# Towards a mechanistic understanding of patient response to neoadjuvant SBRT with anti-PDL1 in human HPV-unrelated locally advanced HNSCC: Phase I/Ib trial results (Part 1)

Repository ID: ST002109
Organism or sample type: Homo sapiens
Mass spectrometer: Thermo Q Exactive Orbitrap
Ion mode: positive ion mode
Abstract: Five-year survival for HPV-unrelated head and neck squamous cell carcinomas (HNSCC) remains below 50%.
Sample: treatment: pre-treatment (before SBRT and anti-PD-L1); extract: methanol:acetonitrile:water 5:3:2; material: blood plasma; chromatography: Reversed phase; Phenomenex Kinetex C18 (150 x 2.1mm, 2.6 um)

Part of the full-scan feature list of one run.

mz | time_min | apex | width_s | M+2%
75.045 | 0.72 | 5.2e4 | 6 | -
286.103 | 0.72 | 4.9e4 | 2 | -
594.158 | 0.72 | 4.4e4 | 8 | -
138.091 | 0.72 | 4.0e4 | 35 | -
198.992 | 0.72 | 3.6e4 | 60 | -
138.066 | 0.72 | 3.2e4 | 8 | -
187.133 | 0.72 | 3.1e4 | 11 | -
203.102 | 0.72 | 3.0e4 | 2 | -
196.097 | 0.72 | 2.9e4 | 1 | -
519.138 | 0.73 | 9.5e4 | 23 | -
359.957 | 0.73 | 7.5e4 | 5 | -
160.060 | 0.73 | 6.4e4 | 4 | -
128.082 | 0.73 | 3.2e4 | 2 | -
179.107 | 0.73 | 2.7e4 | 5 | -
323.980 | 0.73 | 2.1e5 | 5 | -
284.134 | 0.73 | 1.2e5 | 5 | -
150.038 | 0.73 | 9.3e4 | 3 | -
270.118 | 0.73 | 6.7e4 | 5 | -
325.977 | 0.73 | 6.5e4 | 4 | -
180.069 | 0.73 | 5.6e4 | 2 | -
120.012 | 0.73 | 4.9e4 | 3 | -
130.123 | 0.73 | 4.7e4 | 8 | -
188.035 | 0.73 | 3.8e4 | 7 | -
242.087 | 0.73 | 3.4e4 | 7 | -
200.201 | 0.73 | 3.2e4 | 10 | -
193.122 | 0.73 | 3.1e4 | 5 | -
108.081 | 0.73 | 3.1e4 | 3 | -
137.071 | 0.73 | 3.0e4 | 8 | -
154.086 | 0.74 | 1.0e5 | 11 | -
611.164 | 0.74 | 2.8e4 | 2 | -
100.022 | 0.74 | 2.5e4 | 3 | -
668.177 | 0.74 | 2.6e4 | 4 | -
234.108 | 0.74 | 2.5e4 | 2 | -
237.221 | 0.74 | 2.3e4 | 6 | -
292.114 | 0.75 | 1.0e5 | 3 | -
101.060 | 0.75 | 7.5e4 | 64 | -
133.050 | 0.75 | 2.8e4 | 9 | -
101.035 | 0.75 | 2.8e4 | 6 | -
521.137 | 0.75 | 2.8e4 | 3 | -
202.107 | 0.75 | 2.5e4 | 4 | -
281.247 | 0.75 | 2.0e4 | 3 | -
186.185 | 0.75 | 1.9e4 | 3 | -
128.046 | 0.75 | 1.9e4 | 3 | -
314.096 | 0.76 | 2.0e5 | 2 | -
203.081 | 0.76 | 6.9e4 | 8 | -
172.170 | 0.76 | 3.5e4 | 8 | -
360.150 | 0.76 | 3.5e4 | 4 | -
173.071 | 0.76 | 2.8e4 | 3 | -
129.091 | 0.76 | 2.8e4 | 9 | -
241.179 | 0.76 | 2.4e4 | 2 | -
284.266 | 0.76 | 2.3e4 | 3 | -
359.028 | 0.76 | 2.1e4 | 2 | -
90.092 | 0.76 | 1.4e5 | 62 | -
215.066 | 0.76 | 6.9e4 | 6 | -
142.123 | 0.76 | 3.8e4 | 10 | -
109.065 | 0.77 | 2.5e4 | 10 | -
196.097 | 0.77 | 2.3e4 | 4 | -
117.103 | 0.79 | 7.6e4 | 10 | -
89.072 | 0.79 | 3.5e4 | 40 | -
165.091 | 0.79 | 2.3e4 | 5 | -
81.034 | 0.79 | 2.3e4 | 2 | -
191.017 | 0.80 | 2.6e4 | 2 | -
128.034 | 0.80 | 1.8e4 | 2 | -
149.027 | 0.81 | 5.2e4 | 7 | -
338.050 | 0.81 | 6.1e4 | 3 | -
713.066 | 0.81 | 5.5e4 | 3 | -
337.996 | 0.81 | 4.5e4 | 9 | -
133.968 | 0.81 | 4.5e4 | 8 | -
140.034 | 0.81 | 3.7e4 | 60 | -
170.958 | 0.81 | 3.6e4 | 7 | -
113.024 | 0.81 | 3.5e4 | 22 | -
177.043 | 0.81 | 3.3e4 | 3 | -
168.049 | 0.81 | 3.3e4 | 5 | -
224.076 | 0.81 | 2.8e4 | 5 | -
181.999 | 0.81 | 2.7e4 | 4 | -
169.097 | 0.82 | 1.8e5 | 4 | -
119.049 | 0.82 | 9.7e4 | 7 | -
204.063 | 0.82 | 6.4e4 | 7 | -
231.061 | 0.82 | 4.7e4 | 3 | -
256.103 | 0.82 | 3.8e4 | 9 | -
174.995 | 0.82 | 3.3e4 | 7 | -
201.148 | 0.82 | 2.7e4 | 6 | -
109.029 | 0.82 | 2.5e4 | 5 | -
211.133 | 0.82 | 2.3e4 | 3 | -
245.027 | 0.84 | 5.3e4 | 5 | -
71.050 | 0.84 | 2.8e4 | 5 | -
188.092 | 0.84 | 2.7e4 | 8 | -
613.163 | 0.84 | 2.4e4 | 4 | -
192.069 | 0.84 | 2.3e4 | 3 | -
175.024 | 0.85 | 2.4e5 | 3 | -
172.977 | 0.85 | 2.3e5 | 17 | -
236.998 | 0.85 | 2.1e5 | 3 | -
229.154 | 0.85 | 1.7e5 | 14 | -
242.982 | 0.85 | 1.7e5 | 6 | -
139.003 | 0.85 | 1.1e5 | 3 | -
230.990 | 0.85 | 1.1e5 | 3 | -
172.956 | 0.85 | 9.5e4 | 9 | -
147.044 | 0.85 | 9.1e4 | 7 | -
332.119 | 0.85 | 8.7e4 | 9 | -
127.075 | 0.85 | 8.7e4 | 45 | -
214.003 | 0.85 | 7.4e4 | 13 | -
157.013 | 0.85 | 7.3e4 | 3 | -
240.071 | 0.85 | 6.7e4 | 5 | -
443.986 | 0.85 | 6.6e4 | 5 | -
281.922 | 0.85 | 5.5e4 | 3 | -
173.117 | 0.85 | 5.1e4 | 58 | -
272.007 | 0.85 | 4.5e4 | 4 | -
69.071 | 0.85 | 4.3e4 | 12 | -
241.154 | 0.85 | 4.0e4 | 12 | -
307.113 | 0.85 | 3.7e4 | 3 | -
180.087 | 0.85 | 3.5e4 | 7 | -
147.065 | 0.85 | 3.5e4 | 24 | -
220.118 | 0.85 | 3.4e4 | 3 | -
252.972 | 0.85 | 3.2e4 | 2 | -
207.033 | 0.85 | 3.1e4 | 13 | -
149.940 | 0.85 | 3.0e4 | 2 | -
200.092 | 0.85 | 2.9e4 | 28 | -
151.950 | 0.85 | 2.8e4 | 10 | -
168.102 | 0.85 | 2.8e4 | 8 | -
141.102 | 0.85 | 2.6e4 | 2 | -
200.128 | 0.85 | 2.5e4 | 8 | -
147.029 | 0.86 | 2.7e5 | 3 | -
111.008 | 0.86 | 5.9e4 | 3 | -
133.099 | 0.86 | 2.9e4 | 8 | -
125.043 | 0.86 | 2.5e4 | 5 | -
134.106 | 0.87 | 4.7e4 | 10 | -
162.058 | 0.88 | 6.8e4 | 12 | -
288.004 | 0.88 | 3.4e4 | 17 | -
75.101 | 0.88 | 2.8e4 | 2 | -
97.534 | 0.88 | 2.6e4 | 3 | -
363.035 | 0.88 | 2.5e4 | 2 | -
144.982 | 0.88 | 4.2e4 | 41 | -
159.102 | 0.88 | 2.5e4 | 8 | -
166.050 | 0.90 | 3.1e4 | 38 | -
202.107 | 0.90 | 2.4e4 | 3 | -
179.107 | 0.90 | 2.2e4 | 5 | -
224.128 | 0.91 | 2.6e4 | 6 | -
75.064 | 0.91 | 2.2e4 | 2 | -
205.086 | 0.91 | 6.6e4 | 51 | -
185.023 | 0.91 | 5.2e4 | 34 | -
192.976 | 0.91 | 5.1e4 | 15 | -
199.046 | 0.91 | 5.1e4 | 10 | -
167.963 | 0.91 | 3.5e4 | 16 | -
164.071 | 0.91 | 3.2e4 | 57 | -
477.104 | 0.91 | 2.5e4 | 2 | -
168.013 | 0.92 | 4.1e4 | 10 | -
297.242 | 0.92 | 3.7e4 | 50 | -
128.082 | 0.92 | 3.5e4 | 45 | -
75.101 | 0.92 | 3.4e4 | 27 | -
109.076 | 0.92 | 3.2e4 | 39 | -
97.065 | 0.92 | 3.0e4 | 45 | -
89.507 | 0.92 | 3.0e4 | 3 | -
190.987 | 0.92 | 3.0e4 | 10 | -
137.071 | 0.92 | 2.9e4 | 35 | -
221.117 | 0.92 | 2.8e4 | 11 | -
159.065 | 0.92 | 2.8e4 | 24 | -
217.105 | 0.92 | 2.8e4 | 25 | -
90.977 | 0.92 | 2.6e4 | 3 | -
174.128 | 0.92 | 2.4e4 | 3 | -
190.979 | 0.93 | 8.8e4 | 13 | -
172.097 | 0.93 | 5.1e4 | 57 | -
194.975 | 0.93 | 3.6e4 | 15 | -
106.050 | 0.93 | 2.5e4 | 3 | -
130.077 | 0.93 | 2.4e4 | 11 | -
103.087 | 0.94 | 2.7e4 | 3 | -
196.097 | 0.94 | 2.7e4 | 29 | -
149.953 | 0.95 | 5.1e4 | 16 | -
167.081 | 0.95 | 4.0e4 | 22 | -
172.206 | 0.95 | 3.2e4 | 35 | -
180.086 | 0.95 | 3.0e4 | 5 | -
201.148 | 0.95 | 2.7e4 | 19 | -
88.113 | 0.95 | 2.7e4 | 4 | -
71.050 | 0.95 | 2.6e4 | 8 | -
172.169 | 0.95 | 2.5e4 | 11 | -
119.086 | 0.95 | 2.2e4 | 4 | -
129.074 | 0.97 | 2.2e4 | 3 | -
125.043 | 0.97 | 2.3e4 | 7 | -
159.076 | 0.97 | 2.1e4 | 3 | -
262.038 | 0.98 | 1.6e5 | 6 | -
121.040 | 0.98 | 2.8e4 | 7 | -
201.076 | 0.98 | 2.4e4 | 5 | -
632.190 | 0.98 | 1.9e4 | 2 | -
109.029 | 0.99 | 2.1e4 | 6 | -
103.087 | 0.99 | 2.6e4 | 4 | -
129.055 | 1.00 | 1.2e5 | 5 | -
89.507 | 1.00 | 3.5e4 | 5 | -
218.139 | 1.01 | 1.2e5 | 6 | -
87.045 | 1.01 | 8.2e4 | 66 | -
107.086 | 1.01 | 3.0e4 | 15 | -
187.133 | 1.01 | 2.9e4 | 14 | -
113.096 | 1.01 | 2.6e4 | 7 | -
241.179 | 1.01 | 2.6e4 | 11 | -
129.091 | 1.01 | 2.5e4 | 2 | -
224.128 | 1.01 | 2.5e4 | 8 | -
429.088 | 1.01 | 2.1e4 | 3 | -
154.990 | 1.01 | 2.2e5 | 47 | -
128.951 | 1.01 | 1.5e5 | 41 | -
154.050 | 1.01 | 1.1e5 | 13 | -
169.977 | 1.01 | 8.5e4 | 41 | -
194.117 | 1.01 | 6.5e4 | 8 | -
153.998 | 1.01 | 5.9e4 | 25 | -
184.060 | 1.01 | 5.5e4 | 14 | -
185.983 | 1.01 | 4.6e4 | 40 | -
226.084 | 1.01 | 3.6e4 | 9 | -
141.983 | 1.01 | 3.5e4 | 34 | -
221.092 | 1.01 | 2.7e4 | 6 | -
150.091 | 1.01 | 2.5e4 | 5 | -
253.216 | 1.01 | 2.4e4 | 7 | -
163.112 | 1.01 | 2.1e4 | 6 | -
141.102 | 1.01 | 2.1e4 | 4 | -
357.066 | 1.02 | 2.9e4 | 6 | -
168.102 | 1.02 | 2.8e4 | 7 | -
485.112 | 1.02 | 2.6e4 | 10 | -
133.101 | 1.02 | 2.3e4 | 5 | -
135.117 | 1.03 | 3.0e4 | 47 | -
212.092 | 1.04 | 3.1e4 | 15 | -
80.025 | 1.05 | 2.4e4 | 17 | -
85.077 | 1.06 | 2.0e5 | 47 | -
111.021 | 1.06 | 1.9e5 | 35 | -
129.055 | 1.06 | 1.1e5 | 3 | -
70.013 | 1.06 | 8.7e4 | 51 | -
112.018 | 1.06 | 7.2e4 | 35 | -
126.103 | 1.06 | 5.3e4 | 44 | -
152.036 | 1.06 | 3.9e4 | 37 | -
140.082 | 1.06 | 3.6e4 | 53 | -
88.113 | 1.06 | 3.3e4 | 3 | -
113.108 | 1.06 | 3.2e4 | 11 | -
109.522 | 1.06 | 2.9e4 | 7 | -
129.102 | 1.06 | 2.9e4 | 9 | -
90.977 | 1.06 | 2.6e4 | 3 | -
100.510 | 1.06 | 2.4e4 | 4 | -
317.056 | 1.06 | 2.1e4 | 6 | -
110.020 | 1.07 | 2.5e5 | 47 | -
97.992 | 1.07 | 9.1e4 | 40 | -
111.520 | 1.07 | 5.9e4 | 33 | -
100.012 | 1.07 | 3.1e4 | 32 | -
82.066 | 1.07 | 3.0e4 | 23 | -
182.058 | 1.07 | 2.9e4 | 11 | -
130.159 | 1.07 | 2.9e4 | 34 | -
180.087 | 1.07 | 2.2e4 | 3 | -
202.107 | 1.07 | 2.1e4 | 4 | -
284.266 | 1.07 | 2.0e4 | 3 | -
174.128 | 1.07 | 2.6e4 | 9 | -
109.029 | 1.07 | 2.2e4 | 3 | -
115.070 | 1.08 | 2.6e4 | 6 | -
197.117 | 1.08 | 2.3e4 | 10 | -
203.066 | 1.09 | 4.0e4 | 2 | -
247.128 | 1.09 | 3.6e4 | 9 | -
182.092 | 1.09 | 2.5e4 | 18 | -
102.536 | 1.11 | 1.3e5 | 21 | -
156.042 | 1.11 | 9.1e4 | 15 | -
322.077 | 1.11 | 4.5e4 | 11 | -
202.029 | 1.11 | 3.9e4 | 38 | -
107.071 | 1.11 | 3.3e4 | 52 | -
183.113 | 1.11 | 2.8e4 | 7 | -
148.097 | 1.11 | 2.4e4 | 10 | -
186.981 | 1.11 | 3.4e4 | 32 | -
231.061 | 1.11 | 3.1e4 | 7 | -
758.221 | 1.11 | 2.1e4 | 2 | -
168.102 | 1.12 | 2.5e4 | 14 | -
179.107 | 1.12 | 2.2e4 | 4 | -
122.547 | 1.13 | 1.7e5 | 21 | -
129.055 | 1.13 | 1.1e5 | 4 | -
301.141 | 1.13 | 3.5e4 | 31 | -
130.077 | 1.13 | 3.0e4 | 16 | -
613.163 | 1.13 | 2.1e4 | 4 | -
173.030 | 1.13 | 5.7e4 | 37 | -
70.030 | 1.14 | 3.9e4 | 11 | -
123.041 | 1.15 | 1.8e5 | 32 | -
121.084 | 1.15 | 2.1e5 | 22 | -
149.060 | 1.15 | 9.8e4 | 24 | -
137.987 | 1.15 | 9.3e4 | 45 | -
139.988 | 1.15 | 7.2e4 | 33 | -
153.033 | 1.15 | 5.3e4 | 32 | -
111.985 | 1.15 | 5.0e4 | 41 | -
141.051 | 1.15 | 4.2e4 | 29 | -
178.991 | 1.15 | 4.1e4 | 42 | -
168.016 | 1.15 | 3.8e4 | 31 | -
116.002 | 1.15 | 3.5e4 | 27 | -
250.038 | 1.15 | 3.0e4 | 11 | -
186.019 | 1.15 | 2.9e4 | 14 | -
658.224 | 1.15 | 2.7e4 | 9 | -
266.138 | 1.15 | 2.7e4 | 3 | -
156.984 | 1.15 | 2.6e4 | 8 | -
125.038 | 1.15 | 2.6e4 | 8 | -
190.086 | 1.15 | 2.2e4 | 9 | -
169.046 | 1.15 | 2.1e4 | 4 | -
111.056 | 1.16 | 1.6e5 | 68 | -
195.993 | 1.16 | 1.0e5 | 44 | -
230.982 | 1.16 | 2.9e4 | 6 | -
150.091 | 1.16 | 2.6e4 | 7 | -
107.050 | 1.16 | 2.5e4 | 7 | -
215.164 | 1.16 | 2.3e4 | 8 | -
73.029 | 1.16 | 2.3e4 | 12 | -
182.985 | 1.17 | 2.4e5 | 47 | -
81.521 | 1.17 | 2.0e5 | 34 | -
171.034 | 1.17 | 1.1e5 | 29 | -
199.029 | 1.17 | 6.4e4 | 40 | -
174.034 | 1.17 | 4.7e4 | 41 | -
103.055 | 1.17 | 3.4e4 | 18 | -
156.966 | 1.17 | 3.0e4 | 13 | -
125.043 | 1.17 | 2.5e4 | 27 | -
141.102 | 1.17 | 2.2e4 | 2 | -
98.072 | 1.17 | 5.9e4 | 59 | -
150.077 | 1.17 | 3.0e4 | 30 | -
133.097 | 1.17 | 2.5e4 | 4 | -
406.138 | 1.18 | 3.6e4 | 54 | -
466.128 | 1.19 | 2.6e4 | 6 | -
436.166 | 1.19 | 2.4e4 | 8 | -
762.178 | 1.19 | 2.3e4 | 4 | -
224.128 | 1.19 | 2.2e4 | 13 | -
148.018 | 1.19 | 2.1e5 | 39 | -
200.972 | 1.19 | 1.5e5 | 49 | -
171.993 | 1.19 | 1.4e5 | 33 | -
145.035 | 1.19 | 1.3e5 | 41 | -
128.019 | 1.19 | 1.3e5 | 44 | -
324.217 | 1.19 | 9.0e4 | 47 | -
135.003 | 1.19 | 8.7e4 | 30 | -
360.150 | 1.19 | 6.4e4 | 41 | -
126.972 | 1.19 | 5.8e4 | 46 | -
131.049 | 1.19 | 5.1e4 | 19 | -
115.964 | 1.19 | 4.5e4 | 45 | -
94.547 | 1.19 | 4.3e4 | 21 | -
83.537 | 1.19 | 4.0e4 | 40 | -
164.067 | 1.19 | 3.2e4 | 24 | -
337.075 | 1.19 | 3.2e4 | 34 | -
181.988 | 1.19 | 2.3e4 | 8 | -
121.040 | 1.19 | 2.2e4 | 3 | -
168.055 | 1.19 | 2.1e4 | 6 | -
199.988 | 1.20 | 2.3e5 | 32 | -
130.008 | 1.20 | 2.1e5 | 43 | -
209.092 | 1.20 | 1.5e5 | 19 | -
176.013 | 1.20 | 1.2e5 | 43 | -
129.055 | 1.20 | 1.2e5 | 6 | -
184.985 | 1.20 | 8.7e4 | 33 | -
140.071 | 1.20 | 7.0e4 | 48 | -
208.039 | 1.20 | 5.4e4 | 23 | -
156.991 | 1.20 | 5.0e4 | 33 | -
227.983 | 1.20 | 4.3e4 | 31 | -
90.977 | 1.20 | 3.7e4 | 13 | -
189.959 | 1.20 | 3.6e4 | 33 | -
176.030 | 1.20 | 3.4e4 | 31 | -
359.028 | 1.20 | 3.0e4 | 20 | -
142.123 | 1.20 | 2.8e4 | 10 | -
109.029 | 1.20 | 2.7e4 | 22 | -
88.113 | 1.20 | 2.7e4 | 8 | -
159.102 | 1.20 | 2.6e4 | 6 | -
115.070 | 1.20 | 2.4e4 | 4 | -
202.107 | 1.20 | 2.3e4 | 5 | -
164.930 | 1.20 | 2.2e4 | 2 | -
180.087 | 1.21 | 2.1e4 | 3 | -
179.107 | 1.22 | 2.2e4 | 2 | -
87.092 | 1.23 | 8.1e4 | 38 | -
129.091 | 1.23 | 2.4e4 | 12 | -
125.038 | 1.24 | 2.6e4 | 8 | -
668.176 | 1.24 | 1.8e4 | 2 | -
315.093 | 1.25 | 7.0e4 | 42 | -
389.973 | 1.25 | 3.8e4 | 32 | -
613.163 | 1.25 | 3.0e4 | 22 | -
185.081 | 1.25 | 2.4e4 | 17 | -
611.163 | 1.25 | 2.3e4 | 4 | -
269.107 | 1.25 | 2.1e4 | 4 | -
145.040 | 1.25 | 1.7e4 | 2 | -
91.028 | 1.26 | 5.9e4 | 36 | -
120.981 | 1.26 | 3.4e4 | 39 | -
113.108 | 1.26 | 3.2e4 | 16 | -
485.112 | 1.26 | 2.4e4 | 9 | -
686.178 | 1.26 | 2.2e4 | 3 | -
141.102 | 1.26 | 1.9e4 | 2 | -
230.982 | 1.27 | 2.6e4 | 7 | -
129.055 | 1.29 | 1.0e5 | 2 | -
192.065 | 1.29 | 4.2e4 | 19 | -
107.050 | 1.29 | 2.3e4 | 5 | -
104.031 | 1.29 | 2.3e4 | 6 | -
109.065 | 1.29 | 2.0e4 | 2 | -
162.998 | 1.30 | 2.2e4 | 2 | -
154.967 | 1.30 | 3.3e4 | 42 | -
100.510 | 1.30 | 3.0e4 | 13 | -
122.019 | 1.31 | 5.4e4 | 43 | -
411.093 | 1.31 | 3.5e4 | 32 | -
138.066 | 1.31 | 3.3e4 | 44 | -
162.007 | 1.31 | 3.2e4 | 35 | -
76.077 | 1.31 | 2.2e4 | 6 | -
118.032 | 1.31 | 2.0e4 | 5 | -
176.972 | 1.32 | 1.2e5 | 33 | -
150.014 | 1.32 | 6.3e4 | 42 | -
436.166 | 1.32 | 3.0e4 | 2 | -
281.247 | 1.32 | 2.7e4 | 5 | -
129.091 | 1.32 | 2.5e4 | 9 | -
148.977 | 1.32 | 8.3e4 | 36 | -
131.974 | 1.32 | 7.2e4 | 47 | -
225.043 | 1.32 | 6.1e4 | 65 | -
84.960 | 1.32 | 5.8e4 | 42 | -
110.009 | 1.32 | 3.9e4 | 49 | -
227.022 | 1.32 | 2.9e4 | 11 | -
103.087 | 1.32 | 2.6e4 | 8 | -
466.128 | 1.32 | 2.5e4 | 9 | -
331.284 | 1.32 | 2.2e4 | 4 | -
250.038 | 1.32 | 2.1e4 | 5 | -
135.080 | 1.33 | 7.1e4 | 66 | -
